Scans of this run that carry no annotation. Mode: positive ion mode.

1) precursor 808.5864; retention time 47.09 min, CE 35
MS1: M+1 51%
peak_list <- data.frame(mass_to_charge = c(338.911, 387.353, 504.300, 509.452, 522.164, 526.315, 599.996, 666.348, 667.389, 680.424, 697.418, 722.384, 734.493, 765.164, 773.272, 780.246, 790.354, 792.268),
  intensity = c(9, 12, 22, 12, 9, 33, 12, 9, 24, 12, 8, 10, 11, 10, 7, 100, 14, 9))

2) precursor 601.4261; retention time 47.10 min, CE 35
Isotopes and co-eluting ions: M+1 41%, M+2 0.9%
peak_list <- data.frame(mass_to_charge = c(189.210, 191.095, 203.254, 209.162, 211.141, 213.175, 221.216, 235.121, 267.106, 287.319, 300.859, 327.118, 393.318, 427.720, 509.132, 565.467, 582.729, 583.380),
  intensity = c(9, 12, 19, 9, 18, 12, 26, 20, 9, 10, 16, 12, 25, 9, 38, 28, 19, 100))

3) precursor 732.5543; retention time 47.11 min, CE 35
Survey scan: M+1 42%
peak_list <- data.frame(mass_to_charge = c(370.265, 422.219, 449.999, 468.380, 476.291, 478.480, 494.053, 494.718, 496.390, 504.386, 549.807, 569.747, 590.368, 591.351, 605.360),
  intensity = c(11, 7, 8, 34, 50, 100, 7, 5, 100, 32, 7, 8, 26, 7, 5))

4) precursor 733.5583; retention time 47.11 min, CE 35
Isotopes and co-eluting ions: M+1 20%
peak_list <- data.frame(mass_to_charge = c(450.195, 451.409, 476.403, 477.360, 478.264, 495.412, 496.425, 497.123, 504.581),
  intensity = c(42, 59, 48, 100, 35, 8, 23, 36, 12))

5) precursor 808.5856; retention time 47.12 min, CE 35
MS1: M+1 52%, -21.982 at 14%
peak_list <- data.frame(mass_to_charge = c(413.343, 465.281, 470.389, 476.530, 504.454, 522.236, 524.529, 526.373, 552.580, 566.470, 667.048, 667.733, 680.397, 681.308, 697.313, 763.761, 780.331, 790.438),
  intensity = c(10, 10, 10, 11, 52, 42, 13, 87, 16, 9, 41, 30, 47, 10, 18, 9, 100, 36))

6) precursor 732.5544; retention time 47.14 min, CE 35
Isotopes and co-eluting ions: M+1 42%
peak_list <- data.frame(mass_to_charge = c(391.273, 450.176, 468.443, 476.309, 478.444, 496.561, 504.385, 549.107, 549.728, 590.420, 611.298, 714.496),
  intensity = c(12, 12, 20, 48, 100, 8, 28, 21, 15, 18, 15, 25))

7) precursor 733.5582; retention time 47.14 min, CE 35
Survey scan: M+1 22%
peak_list <- data.frame(mass_to_charge = c(417.411, 450.293, 451.353, 468.950, 476.553, 477.376, 478.404, 479.374, 494.812, 496.249, 497.352, 505.504, 550.568, 722.289),
  intensity = c(9, 11, 11, 8, 60, 69, 39, 100, 21, 47, 93, 40, 48, 12))

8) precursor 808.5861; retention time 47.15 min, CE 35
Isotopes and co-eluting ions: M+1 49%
peak_list <- data.frame(mass_to_charge = c(309.369, 335.310, 413.224, 423.112, 504.331, 522.377, 526.209, 535.261, 544.613, 667.479, 679.912, 697.502, 704.007, 747.294, 764.532, 780.361, 790.473, 791.367),
  intensity = c(5, 18, 4, 12, 17, 56, 30, 10, 8, 23, 19, 14, 7, 17, 17, 100, 4, 11))

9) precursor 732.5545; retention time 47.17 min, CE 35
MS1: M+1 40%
peak_list <- data.frame(mass_to_charge = c(391.236, 450.804, 468.309, 476.464, 478.415, 493.212, 494.042, 496.470, 504.368, 549.290, 590.420, 591.534, 713.434),
  intensity = c(11, 7, 40, 100, 68, 23, 4, 97, 18, 16, 25, 7, 7))

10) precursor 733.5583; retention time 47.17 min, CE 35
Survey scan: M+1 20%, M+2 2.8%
peak_list <- data.frame(mass_to_charge = c(406.197, 422.306, 450.129, 451.511, 467.872, 468.529, 476.437, 477.332, 478.235, 479.367, 495.324, 496.436, 497.202, 505.532, 507.058, 550.544, 592.273, 675.341),
  intensity = c(13, 21, 12, 26, 23, 11, 97, 50, 35, 19, 15, 43, 80, 100, 12, 20, 13, 11))

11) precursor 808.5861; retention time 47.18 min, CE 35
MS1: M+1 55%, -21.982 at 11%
peak_list <- data.frame(mass_to_charge = c(366.148, 396.400, 504.236, 522.206, 525.813, 526.485, 544.076, 618.174, 664.645, 667.546, 672.951, 680.709, 697.154, 749.300, 774.451, 780.352, 790.350, 791.289),
  intensity = c(13, 10, 19, 43, 11, 12, 11, 13, 26, 49, 12, 18, 35, 17, 22, 100, 23, 39))

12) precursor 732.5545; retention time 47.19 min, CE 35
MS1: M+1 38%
peak_list <- data.frame(mass_to_charge = c(417.001, 450.310, 468.426, 476.573, 478.246, 494.603, 496.542, 549.284, 570.486, 590.524, 603.363),
  intensity = c(5, 61, 21, 70, 18, 15, 100, 33, 7, 5, 9))

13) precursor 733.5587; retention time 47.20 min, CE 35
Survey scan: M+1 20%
peak_list <- data.frame(mass_to_charge = c(354.132, 357.881, 392.464, 401.412, 451.478, 476.269, 477.407, 478.256, 479.121, 495.226, 496.477, 497.481, 502.234, 504.214, 505.282, 549.313, 550.557, 605.003),
  intensity = c(8, 8, 9, 5, 31, 100, 38, 7, 13, 13, 27, 8, 12, 5, 34, 6, 21, 6))

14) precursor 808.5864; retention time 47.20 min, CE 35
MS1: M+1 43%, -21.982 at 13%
peak_list <- data.frame(mass_to_charge = c(387.475, 499.566, 504.353, 506.322, 522.435, 526.504, 528.308, 543.937, 625.036, 666.529, 667.539, 680.642, 697.376, 774.370, 780.415, 788.993, 791.482, 792.312),
  intensity = c(7, 18, 41, 15, 34, 53, 9, 7, 7, 13, 34, 15, 20, 11, 100, 15, 8, 8))

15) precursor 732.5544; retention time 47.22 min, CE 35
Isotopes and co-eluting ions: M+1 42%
peak_list <- data.frame(mass_to_charge = c(450.288, 476.357, 478.333, 494.325, 496.415, 504.337, 522.516, 549.621, 590.445, 632.993, 644.562),
  intensity = c(12, 100, 6, 9, 96, 49, 8, 31, 11, 10, 13))

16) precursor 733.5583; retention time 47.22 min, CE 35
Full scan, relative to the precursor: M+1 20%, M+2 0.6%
peak_list <- data.frame(mass_to_charge = c(253.905, 421.375, 450.168, 468.208, 476.330, 477.143, 478.164, 479.277, 496.455, 497.370, 504.575, 505.542, 523.251, 549.429, 550.441, 591.827, 701.301, 716.541),
  intensity = c(16, 8, 29, 28, 91, 58, 86, 36, 72, 100, 26, 27, 28, 21, 32, 28, 10, 7))

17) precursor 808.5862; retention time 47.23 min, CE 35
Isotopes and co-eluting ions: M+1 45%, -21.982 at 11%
peak_list <- data.frame(mass_to_charge = c(396.043, 447.309, 502.428, 504.359, 522.383, 526.332, 665.964, 667.427, 679.992, 681.279, 697.166, 697.984, 709.518, 763.498, 765.560, 777.417, 780.184, 781.343),
  intensity = c(6, 5, 6, 19, 28, 41, 6, 48, 8, 11, 11, 7, 5, 7, 10, 8, 100, 10))

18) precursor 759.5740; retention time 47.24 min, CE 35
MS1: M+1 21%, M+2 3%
peak_list <- data.frame(mass_to_charge = c(220.226, 321.352, 326.837, 420.456, 476.496, 478.992, 494.302, 503.404, 504.393, 522.317, 576.382, 617.525, 618.500, 666.258, 682.024, 708.097, 741.123, 741.898),
  intensity = c(17, 17, 14, 10, 25, 18, 12, 27, 37, 35, 23, 78, 100, 16, 18, 8, 46, 10))

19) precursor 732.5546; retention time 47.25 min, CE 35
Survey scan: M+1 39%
peak_list <- data.frame(mass_to_charge = c(391.329, 419.396, 440.320, 450.393, 468.208, 476.564, 478.493, 496.205, 504.411, 522.543, 549.509, 590.519, 591.488, 618.419),
  intensity = c(14, 12, 13, 70, 17, 93, 100, 93, 41, 15, 61, 16, 60, 11))

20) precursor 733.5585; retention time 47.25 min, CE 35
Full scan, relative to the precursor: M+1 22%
peak_list <- data.frame(mass_to_charge = c(419.805, 450.076, 450.966, 468.149, 476.521, 478.347, 479.423, 494.057, 496.263, 496.911, 504.229, 505.399, 530.630, 549.184, 550.429, 716.401),
  intensity = c(10, 52, 19, 100, 42, 54, 95, 7, 33, 23, 26, 27, 28, 19, 50, 20))

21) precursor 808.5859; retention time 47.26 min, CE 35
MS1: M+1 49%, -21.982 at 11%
peak_list <- data.frame(mass_to_charge = c(362.369, 380.063, 475.270, 481.390, 504.346, 522.516, 526.298, 535.460, 583.373, 623.375, 642.117, 666.409, 697.349, 698.561, 764.016, 780.467, 790.532, 791.484),
  intensity = c(24, 10, 16, 12, 24, 46, 88, 9, 11, 10, 9, 19, 17, 15, 10, 100, 18, 45))

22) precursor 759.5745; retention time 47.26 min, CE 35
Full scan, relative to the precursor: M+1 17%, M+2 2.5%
peak_list <- data.frame(mass_to_charge = c(299.037, 376.456, 429.234, 429.885, 448.979, 464.107, 476.408, 477.978, 494.341, 495.348, 504.229, 505.455, 522.025, 523.147, 615.577, 617.467, 618.388, 741.350),
  intensity = c(5, 4, 6, 6, 4, 6, 41, 9, 25, 9, 55, 7, 12, 14, 8, 100, 32, 29))

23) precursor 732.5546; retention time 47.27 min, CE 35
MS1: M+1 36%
peak_list <- data.frame(mass_to_charge = c(438.300, 450.279, 468.341, 475.917, 478.490, 496.424, 504.222, 549.374, 573.533, 590.424, 704.667),
  intensity = c(24, 26, 26, 13, 26, 100, 26, 17, 23, 57, 45))

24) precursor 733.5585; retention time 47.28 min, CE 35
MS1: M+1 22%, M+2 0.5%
peak_list <- data.frame(mass_to_charge = c(238.193, 365.308, 450.462, 468.258, 469.160, 476.263, 477.381, 478.305, 494.177, 497.313, 505.610, 521.865, 550.410, 592.307, 616.313),
  intensity = c(16, 17, 62, 6, 24, 49, 72, 49, 7, 100, 14, 15, 48, 20, 13))

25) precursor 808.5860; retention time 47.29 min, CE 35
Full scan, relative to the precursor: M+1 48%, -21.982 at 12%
peak_list <- data.frame(mass_to_charge = c(339.264, 379.178, 380.347, 387.460, 389.330, 504.425, 522.361, 525.468, 526.266, 544.250, 625.326, 666.867, 667.614, 697.422, 774.560, 780.359, 790.187, 791.319),
  intensity = c(12, 22, 9, 9, 8, 33, 34, 7, 36, 14, 18, 8, 32, 43, 7, 100, 17, 25))

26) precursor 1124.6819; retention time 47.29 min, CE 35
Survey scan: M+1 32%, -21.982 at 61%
peak_list <- data.frame(mass_to_charge = c(994.562, 995.552, 1038.566, 1065.543, 1066.557, 1067.616, 1105.594, 1106.602),
  intensity = c(5, 9, 7, 51, 100, 7, 12, 27))

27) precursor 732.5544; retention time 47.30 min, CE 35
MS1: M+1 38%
peak_list <- data.frame(mass_to_charge = c(386.841, 417.486, 468.382, 476.431, 478.490, 494.476, 496.252, 504.389, 523.847, 549.705, 590.380, 591.289, 606.851, 652.875, 714.661, 715.515),
  intensity = c(12, 20, 100, 67, 14, 8, 94, 66, 22, 8, 17, 7, 26, 11, 10, 31))

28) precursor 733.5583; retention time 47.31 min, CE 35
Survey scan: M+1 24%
peak_list <- data.frame(mass_to_charge = c(450.401, 455.231, 468.479, 476.478, 477.450, 496.401, 497.277, 504.424, 505.401, 523.637, 550.507, 604.830),
  intensity = c(10, 21, 44, 100, 51, 50, 12, 42, 10, 6, 21, 5))

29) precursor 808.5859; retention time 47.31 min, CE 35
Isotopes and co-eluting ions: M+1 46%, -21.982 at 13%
peak_list <- data.frame(mass_to_charge = c(331.393, 362.357, 396.245, 504.396, 522.278, 526.241, 566.622, 625.552, 652.114, 667.350, 680.316, 681.444, 749.759, 752.653, 764.322, 780.441, 790.022, 791.532),
  intensity = c(6, 9, 7, 22, 32, 16, 6, 6, 7, 18, 32, 12, 9, 6, 6, 100, 17, 18))

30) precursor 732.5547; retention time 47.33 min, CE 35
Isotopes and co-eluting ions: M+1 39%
peak_list <- data.frame(mass_to_charge = c(468.238, 478.225, 494.301, 496.439, 504.428, 549.397, 590.439, 669.932),
  intensity = c(10, 39, 14, 100, 41, 4, 15, 5))

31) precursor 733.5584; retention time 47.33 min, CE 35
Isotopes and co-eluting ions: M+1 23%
peak_list <- data.frame(mass_to_charge = c(422.294, 451.130, 469.302, 476.417, 477.270, 478.369, 479.367, 496.379, 497.409, 504.380, 505.390, 523.471, 550.764, 602.018, 616.052, 658.777, 697.307, 716.269),
  intensity = c(18, 10, 45, 18, 16, 50, 10, 100, 66, 12, 30, 15, 13, 31, 12, 30, 16, 24))

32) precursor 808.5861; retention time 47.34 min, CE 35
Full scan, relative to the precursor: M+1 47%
peak_list <- data.frame(mass_to_charge = c(379.127, 396.315, 436.285, 504.179, 522.139, 526.394, 558.937, 569.659, 582.963, 618.795, 625.278, 667.377, 680.275, 697.432, 720.420, 780.469, 789.810, 790.432),
  intensity = c(15, 7, 8, 20, 60, 36, 11, 7, 16, 17, 21, 24, 22, 17, 8, 100, 12, 11))

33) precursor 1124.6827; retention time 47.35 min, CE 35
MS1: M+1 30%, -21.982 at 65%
peak_list <- data.frame(mass_to_charge = c(995.561, 1038.654, 1065.690, 1066.587, 1067.544, 1106.586),
  intensity = c(8, 5, 24, 100, 8, 25))

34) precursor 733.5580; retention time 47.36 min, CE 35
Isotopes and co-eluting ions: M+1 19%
peak_list <- data.frame(mass_to_charge = c(451.191, 452.476, 468.518, 469.427, 477.248, 478.282, 479.555, 495.823, 504.257, 505.229, 519.476, 608.634, 628.576, 661.847),
  intensity = c(100, 6, 10, 16, 66, 32, 15, 35, 30, 26, 11, 12, 23, 7))

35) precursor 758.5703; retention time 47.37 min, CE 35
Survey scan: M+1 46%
peak_list <- data.frame(mass_to_charge = c(321.378, 476.389, 494.344, 522.250, 617.457, 698.821),
  intensity = c(4, 8, 12, 12, 100, 7))

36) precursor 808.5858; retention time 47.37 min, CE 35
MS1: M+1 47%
peak_list <- data.frame(mass_to_charge = c(362.289, 379.029, 492.219, 504.408, 521.761, 522.408, 526.206, 544.398, 575.276, 667.359, 680.394, 697.377, 748.443, 765.454, 780.379, 781.047, 790.403, 791.585),
  intensity = c(17, 10, 12, 15, 10, 13, 33, 13, 13, 27, 30, 34, 9, 11, 100, 12, 10, 11))

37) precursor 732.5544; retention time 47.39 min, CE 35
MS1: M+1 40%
peak_list <- data.frame(mass_to_charge = c(450.676, 468.221, 476.193, 478.348, 496.245, 504.453, 549.157, 590.114, 615.649),
  intensity = c(10, 15, 100, 73, 19, 42, 20, 9, 13))

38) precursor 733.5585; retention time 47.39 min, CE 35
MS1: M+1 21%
peak_list <- data.frame(mass_to_charge = c(450.077, 468.220, 476.087, 479.258, 496.275, 497.449, 504.290, 541.043, 550.575, 647.161),
  intensity = c(54, 10, 100, 35, 80, 89, 44, 27, 28, 31))

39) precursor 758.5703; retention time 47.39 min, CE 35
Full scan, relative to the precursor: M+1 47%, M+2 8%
peak_list <- data.frame(mass_to_charge = c(420.320, 476.308, 494.492, 504.408, 522.401, 575.287, 603.246, 617.384, 740.276),
  intensity = c(4, 26, 5, 19, 13, 13, 5, 100, 5))

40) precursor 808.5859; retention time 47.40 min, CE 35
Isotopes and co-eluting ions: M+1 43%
peak_list <- data.frame(mass_to_charge = c(478.290, 504.285, 522.400, 526.323, 535.356, 569.560, 576.423, 603.523, 652.416, 664.353, 666.463, 667.407, 680.483, 697.310, 739.706, 780.456, 791.545, 792.399),
  intensity = c(7, 22, 27, 85, 16, 7, 7, 10, 7, 9, 11, 44, 32, 33, 7, 100, 30, 7))

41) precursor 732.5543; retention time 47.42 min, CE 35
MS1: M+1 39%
peak_list <- data.frame(mass_to_charge = c(417.090, 424.480, 450.397, 467.879, 476.448, 478.544, 494.481, 496.380, 504.398, 520.422, 549.508, 572.485, 590.561, 602.911),
  intensity = c(25, 17, 100, 9, 99, 33, 9, 70, 34, 21, 61, 22, 27, 18))

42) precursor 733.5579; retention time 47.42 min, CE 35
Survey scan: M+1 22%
peak_list <- data.frame(mass_to_charge = c(450.491, 451.192, 468.294, 476.283, 477.154, 478.554, 479.407, 496.473, 497.354, 500.198, 505.167, 521.291, 522.615, 549.496, 550.477, 592.712, 703.632, 706.271),
  intensity = c(20, 14, 49, 100, 37, 22, 58, 85, 49, 9, 23, 8, 9, 57, 33, 11, 10, 21))

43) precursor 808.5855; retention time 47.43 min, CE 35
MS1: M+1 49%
peak_list <- data.frame(mass_to_charge = c(387.408, 504.252, 522.369, 526.443, 535.319, 572.602, 665.357, 666.393, 667.543, 679.354, 680.349, 697.144, 724.963, 763.606, 764.371, 780.327, 790.502, 791.502),
  intensity = c(10, 24, 23, 40, 15, 8, 7, 13, 23, 7, 13, 24, 9, 7, 7, 100, 21, 35))

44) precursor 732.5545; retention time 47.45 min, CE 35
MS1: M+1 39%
peak_list <- data.frame(mass_to_charge = c(450.428, 468.257, 476.331, 478.284, 496.310, 504.454, 549.292),
  intensity = c(100, 47, 81, 30, 81, 7, 14))

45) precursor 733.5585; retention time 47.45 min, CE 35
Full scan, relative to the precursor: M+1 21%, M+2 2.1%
peak_list <- data.frame(mass_to_charge = c(418.367, 423.109, 450.319, 468.172, 469.204, 476.403, 477.305, 478.692, 479.715, 496.340, 504.750, 505.602, 550.327),
  intensity = c(9, 6, 38, 68, 12, 100, 55, 32, 13, 17, 7, 22, 15))

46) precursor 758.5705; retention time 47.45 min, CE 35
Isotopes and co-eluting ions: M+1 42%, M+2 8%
peak_list <- data.frame(mass_to_charge = c(476.425, 494.449, 504.430, 522.156, 617.462),
  intensity = c(14, 12, 14, 11, 100))

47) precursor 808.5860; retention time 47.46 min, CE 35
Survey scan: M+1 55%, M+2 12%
peak_list <- data.frame(mass_to_charge = c(265.177, 379.251, 387.423, 396.329, 493.391, 522.461, 526.351, 544.330, 667.440, 680.694, 682.603, 702.476, 763.656, 765.400, 780.258, 781.105, 790.537, 791.340),
  intensity = c(12, 24, 14, 15, 28, 52, 60, 16, 29, 33, 9, 14, 17, 17, 100, 12, 12, 10))

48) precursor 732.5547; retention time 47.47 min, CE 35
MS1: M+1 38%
peak_list <- data.frame(mass_to_charge = c(450.410, 468.413, 476.305, 478.373, 496.165, 504.186, 512.565, 549.341, 560.246, 590.324, 591.719, 603.721, 698.164, 714.819),
  intensity = c(18, 14, 54, 100, 80, 47, 19, 17, 14, 36, 17, 7, 19, 21))

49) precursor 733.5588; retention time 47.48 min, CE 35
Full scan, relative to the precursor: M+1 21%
peak_list <- data.frame(mass_to_charge = c(391.187, 418.031, 450.112, 468.765, 469.428, 476.520, 477.376, 478.740, 479.510, 496.216, 497.602, 505.551, 550.635, 591.559, 592.477, 687.124, 718.261),
  intensity = c(17, 14, 17, 79, 56, 23, 52, 30, 36, 100, 14, 85, 35, 18, 13, 11, 40))

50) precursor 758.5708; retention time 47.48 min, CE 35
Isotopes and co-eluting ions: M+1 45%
peak_list <- data.frame(mass_to_charge = c(476.344, 494.323, 504.228, 522.180, 615.649, 617.347, 697.063, 740.334),
  intensity = c(14, 12, 35, 14, 9, 100, 4, 12))

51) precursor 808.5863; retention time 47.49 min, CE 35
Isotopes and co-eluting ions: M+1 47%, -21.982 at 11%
peak_list <- data.frame(mass_to_charge = c(387.281, 396.125, 448.447, 504.364, 522.604, 526.249, 562.561, 625.481, 666.427, 667.510, 680.510, 681.563, 697.561, 763.563, 765.219, 780.313, 790.798, 792.514),
  intensity = c(21, 16, 16, 34, 15, 49, 14, 11, 11, 30, 45, 22, 31, 11, 16, 100, 17, 15))

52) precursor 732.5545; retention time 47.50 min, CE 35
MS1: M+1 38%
peak_list <- data.frame(mass_to_charge = c(236.891, 450.343, 468.456, 476.118, 478.340, 496.224, 504.281, 522.361, 549.058, 561.568, 589.216, 589.826, 590.496, 606.207, 714.460),
  intensity = c(10, 54, 61, 28, 100, 74, 26, 8, 8, 11, 5, 21, 7, 9, 13))

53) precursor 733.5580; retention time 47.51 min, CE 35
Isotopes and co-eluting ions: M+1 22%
peak_list <- data.frame(mass_to_charge = c(217.267, 367.312, 406.057, 417.225, 418.466, 451.475, 468.417, 476.325, 477.457, 479.507, 495.447, 496.218, 497.448, 550.473, 592.465, 644.848),
  intensity = c(7, 17, 8, 8, 34, 21, 32, 12, 64, 83, 23, 26, 100, 17, 17, 60))

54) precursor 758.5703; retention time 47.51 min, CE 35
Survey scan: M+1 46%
peak_list <- data.frame(mass_to_charge = c(339.356, 476.305, 494.584, 496.587, 504.205, 522.464, 574.485, 575.486, 603.547, 617.396),
  intensity = c(6, 22, 19, 4, 13, 13, 4, 5, 17, 100))

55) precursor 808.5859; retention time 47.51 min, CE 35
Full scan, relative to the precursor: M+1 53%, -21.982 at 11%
peak_list <- data.frame(mass_to_charge = c(379.918, 440.267, 492.149, 504.385, 522.233, 524.394, 525.694, 526.483, 566.249, 623.565, 626.210, 663.003, 667.383, 680.193, 681.336, 697.341, 780.336, 790.068),
  intensity = c(9, 9, 7, 8, 29, 11, 12, 18, 7, 16, 15, 8, 29, 17, 11, 7, 100, 33))

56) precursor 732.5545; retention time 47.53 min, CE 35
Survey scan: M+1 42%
peak_list <- data.frame(mass_to_charge = c(450.057, 468.204, 471.216, 476.345, 478.241, 494.844, 496.284, 504.544, 522.354, 549.494, 560.146, 589.162, 591.441, 603.474, 611.443, 688.185, 714.596, 715.342),
  intensity = c(45, 28, 9, 68, 100, 7, 62, 41, 13, 38, 6, 16, 9, 6, 17, 7, 8, 7))

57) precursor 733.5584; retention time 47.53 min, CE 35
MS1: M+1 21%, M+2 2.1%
peak_list <- data.frame(mass_to_charge = c(450.098, 468.507, 469.284, 477.534, 478.518, 479.315, 494.233, 496.388, 497.448, 504.460, 521.516, 549.558, 550.381, 716.405),
  intensity = c(65, 35, 28, 47, 100, 38, 8, 25, 13, 5, 13, 19, 39, 16))

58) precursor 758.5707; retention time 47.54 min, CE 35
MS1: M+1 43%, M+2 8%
peak_list <- data.frame(mass_to_charge = c(476.283, 494.435, 504.458, 522.492, 603.506, 617.397),
  intensity = c(16, 9, 22, 11, 5, 100))

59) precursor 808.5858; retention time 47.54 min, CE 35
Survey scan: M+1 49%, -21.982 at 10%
peak_list <- data.frame(mass_to_charge = c(387.274, 504.443, 522.430, 526.398, 528.856, 535.389, 536.396, 625.496, 652.688, 667.367, 680.416, 697.311, 731.666, 749.232, 764.473, 780.394, 790.596, 791.420),
  intensity = c(16, 23, 19, 61, 10, 9, 11, 14, 17, 34, 12, 12, 7, 26, 16, 100, 17, 67))

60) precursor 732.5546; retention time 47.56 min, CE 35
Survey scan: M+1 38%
peak_list <- data.frame(mass_to_charge = c(290.357, 392.068, 450.317, 468.087, 476.269, 478.390, 496.274, 504.363, 534.199, 549.397, 594.318, 662.140, 713.224),
  intensity = c(11, 23, 14, 8, 65, 100, 86, 18, 9, 12, 20, 21, 20))

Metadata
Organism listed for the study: Spinacia oleracea
Acquired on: LTQ-FT (Thermo Fisher Scientific)
Run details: tissue: leaf; organism: Spinacia oleracea; cultivar: Wasesaradaakari
Repository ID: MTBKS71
